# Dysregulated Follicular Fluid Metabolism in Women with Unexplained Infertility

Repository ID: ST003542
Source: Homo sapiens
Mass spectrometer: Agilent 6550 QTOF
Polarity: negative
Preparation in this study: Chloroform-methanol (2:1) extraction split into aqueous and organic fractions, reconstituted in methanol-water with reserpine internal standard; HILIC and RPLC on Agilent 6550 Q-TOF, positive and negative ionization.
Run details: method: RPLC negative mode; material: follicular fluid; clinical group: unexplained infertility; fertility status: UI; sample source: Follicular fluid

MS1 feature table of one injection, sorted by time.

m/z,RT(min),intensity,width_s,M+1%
365.1388,8.03,1.6e3,31,-
312.9941,8.03,1.5e3,90,-
140.9942,8.03,1.4e3,110,-
447.3076,8.03,1.4e3,54,-
661.3381,8.03,1.3e3,22,-
408.0557,8.03,1.3e3,26,-
222.9968,8.03,1.2e3,42,-
629.3019,8.03,1.2e3,23,-
395.0679,8.03,1.1e3,19,-
198.9958,8.03,1.0e3,68,-
481.0000,8.07,3.5e3,85,-
466.9975,8.07,3.5e3,116,-
656.9488,8.07,3.4e3,33,-
555.0054,8.07,3.3e3,112,-
531.0030,8.07,3.2e3,104,-
601.0121,8.07,3.1e3,149,-
529.0019,8.07,3.1e3,130,-
513.0035,8.07,3.1e3,143,-
541.0022,8.07,3.0e3,146,-
599.0080,8.07,3.0e3,214,-
460.9975,8.07,2.9e3,127,-
575.0074,8.07,2.8e3,227,-
535.0024,8.07,2.8e3,231,-
525.0015,8.07,2.8e3,151,-
487.0049,8.07,2.7e3,281,-
603.0101,8.07,2.6e3,174,-
290.9878,8.07,2.6e3,189,-
390.9935,8.07,2.5e3,55,-
625.0125,8.07,2.4e3,211,-
302.9880,8.07,2.1e3,198,-
368.9945,8.07,2.1e3,25,-
333.2141,8.07,1.7e3,33,-
288.9933,8.07,1.4e3,21,-
279.1618,8.07,1.3e3,31,-
822.4161,8.07,1.3e3,14,-
224.0614,8.07,1.2e3,26,-
581.0075,8.13,3.4e3,124,-
494.9891,8.13,3.3e3,29,-
619.0117,8.13,3.1e3,208,-
484.9979,8.13,3.0e3,104,-
533.0042,8.13,3.0e3,152,-
442.9950,8.13,2.9e3,125,-
597.0118,8.13,2.9e3,105,-
595.0133,8.13,2.8e3,84,-
557.0035,8.13,2.8e3,74,-
543.0023,8.13,2.7e3,135,-
559.0075,8.13,2.7e3,142,-
629.0152,8.13,2.6e3,145,-
645.0166,8.13,2.5e3,101,-
560.2270,8.13,2.2e3,37,-
230.9870,8.13,1.9e3,65,-
562.2255,8.13,1.8e3,22,-
683.2507,8.13,1.4e3,18,-
689.2664,8.13,1.3e3,17,-
643.3184,8.13,1.3e3,17,-
599.2987,8.13,1.2e3,14,-
234.9978,8.13,1.1e3,91,-
405.0893,8.21,3.7e3,33,-
407.0857,8.21,3.3e3,29,-
563.0089,8.21,3.1e3,227,-
547.0064,8.21,3.0e3,125,-
478.9992,8.21,2.8e3,195,-
450.2590,8.21,2.3e3,46,-
316.9890,8.21,2.2e3,104,-
587.9734,8.21,1.8e3,25,-
227.1995,8.21,1.5e3,26,-
214.9929,8.21,1.4e3,160,-
377.1990,8.21,1.2e3,66,-
527.0015,8.26,3.1e3,119,-
589.0051,8.26,2.8e3,164,-
591.0100,8.26,2.8e3,217,-
639.0164,8.26,2.6e3,72,-
617.0098,8.26,2.4e3,208,-
439.2462,8.26,2.2e3,48,-
318.9904,8.26,2.0e3,191,-
344.9911,8.26,1.7e3,59,-
836.4254,8.26,1.7e3,18,-
370.9893,8.26,1.6e3,28,-
331.2013,8.26,1.4e3,16,-
496.2990,8.33,3.6e3,34,-
429.0796,8.33,3.5e3,29,-
431.0947,8.33,3.4e3,38,-
631.0122,8.33,2.9e3,163,-
585.0077,8.33,2.8e3,227,-
335.1672,8.33,2.8e3,41,-
379.1536,8.33,2.7e3,33,-
615.0131,8.33,2.7e3,211,-
506.9989,8.33,2.7e3,123,-
304.9911,8.33,2.3e3,33,-
703.2832,8.33,2.1e3,20,-
310.9931,8.33,1.9e3,88,-
385.1004,8.33,1.9e3,24,-
463.2584,8.33,1.6e3,15,-
306.9917,8.33,1.6e3,72,-
433.0934,8.33,1.6e3,24,-
272.9938,8.33,1.6e3,73,-
574.3223,8.33,1.6e3,16,-
383.2516,8.33,1.4e3,22,-
637.0124,8.40,2.5e3,198,-
669.0164,8.40,2.3e3,150,-
